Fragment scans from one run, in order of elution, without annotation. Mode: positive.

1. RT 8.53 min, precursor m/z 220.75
162.011	14
174.150	11
175.007	11
176.010	10
178.096	8
179.041	9
192.094	11
192.952	9
202.077	94
203.023	100

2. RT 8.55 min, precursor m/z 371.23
133.007	32
176.969	30
283.203	13
325.105	13
326.171	12
327.139	22
335.127	14
352.213	26
353.026	100
354.104	42

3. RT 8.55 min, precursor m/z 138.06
66.917	1
69.917	2
81.890	7
94.070	13
95.971	100
109.035	3
109.855	99
110.999	10
119.931	78
120.944	44

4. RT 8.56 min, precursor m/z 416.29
215.982	7
356.237	4
370.168	5
371.243	100
372.216	7
373.193	4
380.121	5
381.039	8
398.132	46
399.109	20

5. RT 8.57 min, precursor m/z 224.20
128.055	100
130.076	95
148.015	7
150.040	30
164.054	5
165.100	5
178.059	6
182.097	6
206.083	62
206.991	5

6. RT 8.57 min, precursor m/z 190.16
108.142	10
119.962	100
120.982	43
133.902	52
148.040	28
148.973	20
154.046	12
172.069	85
173.056	15
175.120	17

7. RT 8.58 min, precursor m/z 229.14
147.005	5
168.988	4
183.078	41
185.045	7
188.102	7
193.138	6
201.164	9
210.241	4
211.036	100
211.955	9

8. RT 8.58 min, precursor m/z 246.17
200.090	10
202.166	6
203.079	6
204.125	8
215.078	100
217.067	6
218.036	10
228.096	80
228.979	37
231.017	7

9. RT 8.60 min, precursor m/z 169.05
98.935	7
108.875	40
111.019	4
123.008	4
125.953	9
127.062	5
137.048	3
140.928	100
150.970	27
153.940	25

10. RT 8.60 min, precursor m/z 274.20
204.105	6
211.093	40
214.980	7
228.057	25
229.100	54
230.104	15
244.090	7
246.098	10
256.026	100
257.012	25

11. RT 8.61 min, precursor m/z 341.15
99.970	38
282.054	6
295.086	13
296.067	100
297.163	9
305.178	8
322.158	17
323.075	77
324.105	24
331.838	6

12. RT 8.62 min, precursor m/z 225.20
86.025	2
94.913	3
128.119	96
129.071	18
130.050	100
131.100	18
207.116	5

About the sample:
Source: Spheciospongia vesparium
MS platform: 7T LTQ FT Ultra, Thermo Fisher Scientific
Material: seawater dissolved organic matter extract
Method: reverse phase LC, positive ESI, FT-ICR
Setting: near-shore hard bottom reef
Treatment: exhalent seawater
Title: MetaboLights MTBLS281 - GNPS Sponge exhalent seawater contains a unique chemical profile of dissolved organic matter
